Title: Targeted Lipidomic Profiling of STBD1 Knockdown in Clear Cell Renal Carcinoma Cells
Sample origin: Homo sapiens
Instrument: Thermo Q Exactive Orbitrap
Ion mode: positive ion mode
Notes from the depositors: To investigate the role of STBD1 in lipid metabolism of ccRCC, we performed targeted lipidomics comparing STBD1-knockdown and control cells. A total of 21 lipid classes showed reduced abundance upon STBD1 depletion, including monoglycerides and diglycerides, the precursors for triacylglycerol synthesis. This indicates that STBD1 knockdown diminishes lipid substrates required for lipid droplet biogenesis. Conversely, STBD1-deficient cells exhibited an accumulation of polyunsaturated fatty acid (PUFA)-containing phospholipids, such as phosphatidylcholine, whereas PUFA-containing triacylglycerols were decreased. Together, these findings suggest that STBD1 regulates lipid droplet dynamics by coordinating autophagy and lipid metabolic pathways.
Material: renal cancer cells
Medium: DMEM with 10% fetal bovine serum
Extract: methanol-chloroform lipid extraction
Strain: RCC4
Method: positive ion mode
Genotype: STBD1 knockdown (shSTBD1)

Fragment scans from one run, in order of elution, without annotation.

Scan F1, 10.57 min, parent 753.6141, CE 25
184.074 (100), 361.274 (7), 362.278 (8)

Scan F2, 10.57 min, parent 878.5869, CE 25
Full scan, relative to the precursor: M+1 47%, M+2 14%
86.097 (26), 90.067 (6), 146.982 (80), 605.551 (25), 627.533 (60), 751.525 (58), 810.600 (100)

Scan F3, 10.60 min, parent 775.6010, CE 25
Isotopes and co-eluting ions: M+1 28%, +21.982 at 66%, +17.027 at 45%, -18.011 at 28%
86.097 (6), 146.982 (11), 184.074 (100), 185.077 (20), 186.078 (7), 592.531 (5), 716.522 (4)

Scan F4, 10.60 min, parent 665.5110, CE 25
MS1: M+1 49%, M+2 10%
152.910 (19), 340.128 (22), 369.042 (23), 440.208 (21), 496.269 (56), 497.270 (100), 552.334 (29), 553.335 (70), 609.401 (40), 623.736 (24)

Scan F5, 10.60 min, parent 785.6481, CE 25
86.097 (30), 146.982 (100), 147.986 (5), 184.073 (63), 580.539 (23), 601.518 (6), 602.521 (41), 726.513 (33)

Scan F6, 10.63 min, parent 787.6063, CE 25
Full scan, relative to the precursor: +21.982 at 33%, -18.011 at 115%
184.074 (100), 185.077 (6)

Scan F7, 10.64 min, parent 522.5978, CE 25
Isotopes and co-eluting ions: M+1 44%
522.437 (1), 522.598 (100), 522.761 (1)

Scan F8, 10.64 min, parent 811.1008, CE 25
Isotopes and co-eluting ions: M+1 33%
86.097 (30), 146.982 (100), 184.074 (31), 605.551 (11), 606.554 (11), 627.533 (27), 628.536 (30), 751.525 (14), 752.529 (21)

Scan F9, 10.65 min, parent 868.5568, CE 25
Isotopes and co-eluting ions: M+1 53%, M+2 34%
86.097 (27), 90.067 (6), 146.982 (77), 605.550 (22), 627.532 (64), 751.524 (49), 810.599 (100)

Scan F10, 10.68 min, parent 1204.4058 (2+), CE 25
86.097 (36), 90.067 (6), 146.982 (78), 198.089 (4), 605.550 (16), 606.551 (6), 627.532 (51), 628.535 (18), 751.525 (48), 752.529 (19), 810.599 (100), 811.602 (45), 812.605 (6), 1599.176 (4)

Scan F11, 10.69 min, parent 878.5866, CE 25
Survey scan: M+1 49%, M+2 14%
86.097 (24), 90.067 (6), 146.982 (70), 605.551 (20), 627.532 (58), 751.525 (48), 810.598 (100)

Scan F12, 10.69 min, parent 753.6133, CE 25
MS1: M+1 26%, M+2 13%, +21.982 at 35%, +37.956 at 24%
86.097 (4), 184.073 (100)

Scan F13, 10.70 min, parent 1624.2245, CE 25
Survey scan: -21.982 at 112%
86.097 (47), 146.982 (100), 627.534 (33), 628.536 (24), 653.549 (28), 654.552 (28), 751.525 (27), 752.531 (19), 777.539 (19), 778.544 (19), 810.598 (59), 811.601 (42), 836.615 (45), 837.618 (44)

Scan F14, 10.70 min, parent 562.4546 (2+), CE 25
97.482 (14), 114.038 (9), 160.043 (100), 176.071 (7), 217.064 (17), 220.043 (7), 233.128 (8), 482.937 (26), 483.439 (11), 562.453 (19), 789.803 (26), 790.804 (8), 964.865 (22), 965.862 (10)

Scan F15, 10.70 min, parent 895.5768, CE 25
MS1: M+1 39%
86.097 (27), 90.066 (6), 146.982 (85), 605.551 (14), 627.534 (55), 654.552 (7), 751.525 (56), 778.531 (8), 810.598 (100), 837.621 (13)

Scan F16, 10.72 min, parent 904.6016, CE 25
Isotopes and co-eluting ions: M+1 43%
86.097 (30), 92.957 (5), 146.982 (84), 631.566 (26), 653.549 (68), 777.539 (54), 836.614 (100), 836.775 (4)

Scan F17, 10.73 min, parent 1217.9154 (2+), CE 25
86.097 (42), 146.982 (100), 605.547 (13), 627.532 (54), 628.533 (23), 653.543 (20), 751.527 (50), 752.529 (26), 777.533 (20), 778.527 (11), 810.598 (90), 811.601 (43), 836.614 (43), 837.609 (23)

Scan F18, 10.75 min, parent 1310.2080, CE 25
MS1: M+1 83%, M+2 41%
184.073 (100), 788.616 (15)

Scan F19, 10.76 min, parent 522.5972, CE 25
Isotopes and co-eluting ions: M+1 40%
522.436 (1), 522.598 (100), 522.762 (1)

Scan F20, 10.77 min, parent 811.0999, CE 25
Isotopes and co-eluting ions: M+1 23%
86.097 (33), 146.982 (100), 184.073 (19), 605.552 (10), 606.555 (11), 627.532 (26), 628.536 (31), 751.525 (15), 752.528 (21)

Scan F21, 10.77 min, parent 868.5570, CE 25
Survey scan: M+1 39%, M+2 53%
86.097 (24), 90.066 (5), 146.982 (63), 605.552 (17), 627.532 (52), 751.526 (46), 810.599 (100), 868.562 (4)

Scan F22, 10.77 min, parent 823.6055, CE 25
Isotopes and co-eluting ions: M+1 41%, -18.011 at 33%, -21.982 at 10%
86.097 (9), 146.982 (12), 184.073 (100), 185.077 (14), 682.585 (32)

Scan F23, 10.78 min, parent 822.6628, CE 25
86.097 (5), 184.074 (100), 681.582 (31), 822.666 (4)

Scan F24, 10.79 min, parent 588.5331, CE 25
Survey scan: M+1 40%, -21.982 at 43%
588.342 (1), 588.533 (100), 588.728 (1)

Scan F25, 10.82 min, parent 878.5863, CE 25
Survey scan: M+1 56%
86.097 (26), 90.067 (6), 146.982 (73), 605.551 (21), 627.533 (57), 751.525 (50), 810.598 (100)

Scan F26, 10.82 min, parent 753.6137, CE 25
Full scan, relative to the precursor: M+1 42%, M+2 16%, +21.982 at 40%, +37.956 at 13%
86.097 (4), 184.074 (100)

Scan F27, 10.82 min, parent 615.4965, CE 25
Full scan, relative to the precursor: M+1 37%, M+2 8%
89.060 (3), 133.086 (3), 359.250 (3), 406.661 (2), 615.493 (100)

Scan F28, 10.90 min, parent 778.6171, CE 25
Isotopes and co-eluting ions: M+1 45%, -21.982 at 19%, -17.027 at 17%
184.074 (2), 387.289 (1), 778.617 (100)

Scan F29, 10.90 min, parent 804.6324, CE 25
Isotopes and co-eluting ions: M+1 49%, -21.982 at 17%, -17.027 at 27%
184.073 (2), 201.163 (1), 392.293 (1), 413.305 (1), 605.552 (1), 804.632 (100)

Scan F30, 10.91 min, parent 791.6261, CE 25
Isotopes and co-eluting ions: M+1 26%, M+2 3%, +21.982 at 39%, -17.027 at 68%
86.097 (5), 87.949 (5), 167.980 (8), 184.074 (100), 185.077 (33), 186.078 (25), 441.240 (4), 606.552 (5)

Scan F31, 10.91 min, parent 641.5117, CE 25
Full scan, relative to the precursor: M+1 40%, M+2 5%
79.451 (3), 91.839 (2), 97.478 (5), 97.485 (9), 99.795 (3), 251.261 (3), 264.400 (3), 337.665 (3), 641.507 (100)

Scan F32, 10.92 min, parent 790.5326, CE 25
86.097 (5), 167.980 (4), 184.074 (100), 185.077 (24), 186.078 (9), 790.528 (31)

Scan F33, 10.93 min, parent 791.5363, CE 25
86.097 (5), 87.949 (6), 167.980 (11), 184.074 (98), 185.077 (37), 185.990 (5), 186.078 (24), 441.238 (6), 442.241 (4), 507.269 (4), 606.552 (6), 791.534 (100)

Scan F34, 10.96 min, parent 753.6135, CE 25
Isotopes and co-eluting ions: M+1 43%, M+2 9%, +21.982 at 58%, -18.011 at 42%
184.074 (100)

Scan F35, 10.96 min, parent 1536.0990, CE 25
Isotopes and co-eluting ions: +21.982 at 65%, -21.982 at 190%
87.837 (5), 87.949 (5), 164.008 (5), 167.980 (8), 184.074 (10), 506.261 (5), 790.533 (100), 791.537 (95)

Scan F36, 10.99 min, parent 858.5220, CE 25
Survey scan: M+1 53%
167.980 (5), 506.262 (5), 790.534 (100)

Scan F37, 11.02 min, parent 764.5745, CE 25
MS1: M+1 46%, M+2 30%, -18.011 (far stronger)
102.128 (100), 184.073 (39), 185.077 (11), 186.078 (6), 262.253 (22)

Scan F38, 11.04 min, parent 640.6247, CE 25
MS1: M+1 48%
283.263 (7), 311.295 (22), 356.307 (1), 356.352 (25), 374.363 (1), 384.383 (6), 578.585 (3), 640.625 (100)

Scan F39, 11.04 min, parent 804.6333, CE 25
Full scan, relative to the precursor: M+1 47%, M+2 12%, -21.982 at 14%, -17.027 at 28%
184.073 (5), 185.077 (1), 201.163 (1), 804.633 (100)

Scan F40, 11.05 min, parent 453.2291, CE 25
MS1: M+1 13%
97.480 (5), 102.128 (100)

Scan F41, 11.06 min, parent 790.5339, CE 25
167.980 (9), 184.073 (100), 185.077 (26), 186.078 (10), 262.253 (9), 264.269 (9), 441.238 (4), 506.262 (5), 605.552 (8), 790.530 (68)

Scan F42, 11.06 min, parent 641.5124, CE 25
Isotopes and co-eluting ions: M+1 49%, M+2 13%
129.828 (2), 148.052 (2), 262.318 (2), 283.264 (4), 311.294 (9), 312.299 (10), 313.273 (4), 356.353 (11), 357.355 (8), 384.383 (3), 385.383 (4), 557.116 (2), 641.510 (100)

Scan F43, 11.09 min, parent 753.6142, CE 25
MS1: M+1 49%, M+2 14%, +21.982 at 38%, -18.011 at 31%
184.073 (100), 753.606 (4)

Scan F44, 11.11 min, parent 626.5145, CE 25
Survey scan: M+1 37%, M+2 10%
229.754 (34), 262.253 (100), 298.079 (25), 407.259 (27), 469.167 (28), 626.506 (35)

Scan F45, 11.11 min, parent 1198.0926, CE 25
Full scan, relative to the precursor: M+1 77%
610.540 (100)

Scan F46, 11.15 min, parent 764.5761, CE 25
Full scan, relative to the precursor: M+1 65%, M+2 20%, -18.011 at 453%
102.128 (100), 184.074 (21), 185.077 (7)

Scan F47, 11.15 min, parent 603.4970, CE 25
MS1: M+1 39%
97.479 (4), 97.485 (4), 100.687 (2), 108.571 (2), 151.291 (2), 172.827 (2), 313.274 (3), 340.556 (2), 603.495 (100)

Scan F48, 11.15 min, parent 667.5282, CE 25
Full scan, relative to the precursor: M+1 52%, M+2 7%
81.103 (3), 93.905 (3), 102.128 (8), 311.295 (5), 364.238 (3), 667.519 (100)

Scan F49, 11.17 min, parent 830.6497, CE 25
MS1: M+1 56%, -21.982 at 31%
116.978 (1), 184.073 (13), 185.077 (3), 287.361 (1), 385.270 (1), 440.409 (1), 593.351 (1), 762.542 (1), 786.602 (1), 830.650 (100)

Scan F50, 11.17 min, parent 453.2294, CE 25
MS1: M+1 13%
102.128 (100)

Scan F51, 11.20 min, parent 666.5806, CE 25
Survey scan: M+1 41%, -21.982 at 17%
102.128 (100), 311.294 (53), 372.028 (8), 382.368 (60), 604.595 (8)

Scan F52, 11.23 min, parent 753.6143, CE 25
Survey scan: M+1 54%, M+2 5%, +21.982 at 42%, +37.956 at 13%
184.073 (100)

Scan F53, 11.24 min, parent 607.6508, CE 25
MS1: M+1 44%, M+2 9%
86.061 (17), 522.598 (25), 607.650 (100)

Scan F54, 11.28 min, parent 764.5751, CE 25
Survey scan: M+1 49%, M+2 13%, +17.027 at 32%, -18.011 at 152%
102.128 (100), 184.074 (12)

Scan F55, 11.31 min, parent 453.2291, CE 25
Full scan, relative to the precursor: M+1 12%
102.128 (100)

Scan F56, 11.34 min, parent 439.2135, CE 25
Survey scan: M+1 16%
88.113 (37), 89.060 (10), 102.128 (100), 254.156 (7)

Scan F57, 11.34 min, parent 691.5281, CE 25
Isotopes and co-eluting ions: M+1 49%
75.032 (2), 80.881 (2), 99.033 (2), 224.940 (2), 341.304 (3), 351.230 (6), 381.768 (2), 382.774 (2), 407.255 (3), 435.861 (2), 506.861 (2), 580.394 (2), 580.468 (3), 691.526 (100)

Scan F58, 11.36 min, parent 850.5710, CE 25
86.097 (6), 146.982 (7), 167.980 (7), 184.074 (100), 850.560 (48)

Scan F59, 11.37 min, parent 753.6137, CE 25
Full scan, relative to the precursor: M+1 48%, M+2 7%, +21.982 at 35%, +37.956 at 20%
86.097 (4), 184.074 (100), 753.604 (9)

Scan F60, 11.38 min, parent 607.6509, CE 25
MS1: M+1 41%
86.061 (19), 439.204 (2), 495.269 (5), 522.598 (22), 551.329 (3), 607.650 (100)

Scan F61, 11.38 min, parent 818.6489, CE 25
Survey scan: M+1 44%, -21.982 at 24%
90.955 (2), 90.961 (5), 95.086 (1), 184.073 (6), 467.770 (1), 633.584 (2), 818.649 (100)

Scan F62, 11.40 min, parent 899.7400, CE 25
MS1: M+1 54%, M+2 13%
219.113 (21), 354.059 (8), 522.594 (14), 548.612 (11), 580.419 (15), 580.511 (18), 591.621 (16), 646.962 (7), 740.704 (63), 855.737 (18), 874.334 (9), 899.739 (100)

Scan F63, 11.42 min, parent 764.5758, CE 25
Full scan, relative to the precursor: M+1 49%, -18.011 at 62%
102.128 (100), 184.073 (6)

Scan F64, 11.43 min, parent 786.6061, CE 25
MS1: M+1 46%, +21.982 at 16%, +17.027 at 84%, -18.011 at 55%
86.097 (8), 162.956 (5), 184.074 (100), 645.581 (10)

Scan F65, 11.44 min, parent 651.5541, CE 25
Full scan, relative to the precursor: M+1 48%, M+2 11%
162.877 (1), 162.892 (2), 651.554 (100)

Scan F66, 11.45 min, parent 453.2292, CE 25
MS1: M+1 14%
102.128 (100)

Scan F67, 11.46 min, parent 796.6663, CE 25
81.949 (7), 85.101 (19), 86.096 (38), 99.117 (4), 146.982 (59), 184.074 (9), 264.269 (16), 591.571 (31), 613.554 (19), 737.546 (100)

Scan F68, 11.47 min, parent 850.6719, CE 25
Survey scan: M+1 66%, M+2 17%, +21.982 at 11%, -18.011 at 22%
86.097 (7), 184.074 (100), 850.678 (76)

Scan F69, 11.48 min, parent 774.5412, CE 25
86.097 (4), 184.074 (100)

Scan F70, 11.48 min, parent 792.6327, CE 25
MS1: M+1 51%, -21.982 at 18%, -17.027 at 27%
88.071 (6), 165.153 (1), 184.073 (7), 222.817 (1), 227.124 (1), 264.269 (6), 580.465 (3), 729.493 (1), 752.115 (2), 772.755 (1), 792.633 (100)

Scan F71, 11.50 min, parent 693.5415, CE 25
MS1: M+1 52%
77.056 (2), 77.060 (2), 99.993 (1), 108.080 (1), 138.979 (1), 184.074 (3), 213.759 (2), 270.303 (1), 313.276 (3), 381.277 (4), 437.306 (2), 590.522 (2), 693.551 (100)

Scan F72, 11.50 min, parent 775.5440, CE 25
184.074 (100), 185.077 (13), 775.535 (7)

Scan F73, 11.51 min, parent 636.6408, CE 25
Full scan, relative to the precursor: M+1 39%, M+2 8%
522.598 (6), 580.452 (6), 580.531 (3), 636.640 (100)

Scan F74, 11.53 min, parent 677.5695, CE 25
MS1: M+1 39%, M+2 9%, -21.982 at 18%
174.222 (2), 438.526 (1), 478.095 (2), 485.157 (2), 677.570 (100)

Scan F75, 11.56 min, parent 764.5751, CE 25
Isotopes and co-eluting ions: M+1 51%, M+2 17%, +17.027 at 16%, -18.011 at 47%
102.128 (100), 184.074 (8)

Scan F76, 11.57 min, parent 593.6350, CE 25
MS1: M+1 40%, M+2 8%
225.110 (4), 522.598 (11), 548.613 (1), 565.640 (1), 593.632 (100)

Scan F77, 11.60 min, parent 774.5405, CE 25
184.073 (100), 774.532 (5)

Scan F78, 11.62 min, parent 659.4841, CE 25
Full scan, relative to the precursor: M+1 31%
90.977 (13), 580.455 (6), 580.537 (4), 591.401 (5), 591.496 (100)

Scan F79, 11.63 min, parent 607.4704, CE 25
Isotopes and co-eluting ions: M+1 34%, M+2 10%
313.206 (8), 331.214 (7), 383.142 (12), 414.671 (5), 439.202 (38), 495.267 (100), 546.571 (5), 551.329 (36), 604.686 (5)

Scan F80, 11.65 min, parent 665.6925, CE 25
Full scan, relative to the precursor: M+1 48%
98.061 (6), 144.102 (34), 497.273 (2), 522.598 (20), 553.333 (2), 665.692 (100)

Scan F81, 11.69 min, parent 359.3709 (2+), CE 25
337.850 (100), 338.351 (33), 344.857 (5)

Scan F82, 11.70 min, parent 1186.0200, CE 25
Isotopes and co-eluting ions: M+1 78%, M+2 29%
591.497 (35), 617.513 (100)

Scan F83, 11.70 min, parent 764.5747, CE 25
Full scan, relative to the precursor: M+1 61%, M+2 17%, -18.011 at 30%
102.128 (100), 184.074 (11)

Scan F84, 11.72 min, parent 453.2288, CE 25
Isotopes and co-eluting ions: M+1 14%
102.128 (100), 167.115 (4), 442.699 (4)

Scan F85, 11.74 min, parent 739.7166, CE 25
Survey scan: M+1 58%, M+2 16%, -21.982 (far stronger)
147.089 (18), 239.164 (2), 615.617 (40), 734.695 (2), 739.716 (100)

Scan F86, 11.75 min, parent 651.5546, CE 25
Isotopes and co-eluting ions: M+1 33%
340.719 (2), 366.674 (2), 633.657 (5), 651.552 (100)

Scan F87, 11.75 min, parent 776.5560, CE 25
86.097 (6), 167.980 (13), 184.074 (100), 185.077 (22), 185.990 (6), 186.078 (10), 652.600 (5), 776.552 (92)

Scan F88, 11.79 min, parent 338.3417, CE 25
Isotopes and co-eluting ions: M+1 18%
81.071 (13), 83.086 (19), 84.082 (43), 85.102 (8), 88.113 (43), 95.086 (10), 97.102 (23), 111.118 (10), 135.117 (8), 149.133 (9), 155.118 (9), 303.304 (19), 321.315 (22), 338.346 (100)

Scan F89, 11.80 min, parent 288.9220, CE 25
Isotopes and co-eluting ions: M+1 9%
88.511 (5), 90.977 (100), 97.480 (6), 121.203 (5), 135.670 (6), 180.462 (5), 220.935 (48), 241.620 (5)

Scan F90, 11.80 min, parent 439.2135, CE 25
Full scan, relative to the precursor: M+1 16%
88.113 (28), 97.483 (14), 98.055 (8), 102.128 (100), 107.586 (9), 107.655 (7), 171.752 (7)

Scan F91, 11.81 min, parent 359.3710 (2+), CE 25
337.850 (100), 338.352 (32), 344.858 (5)
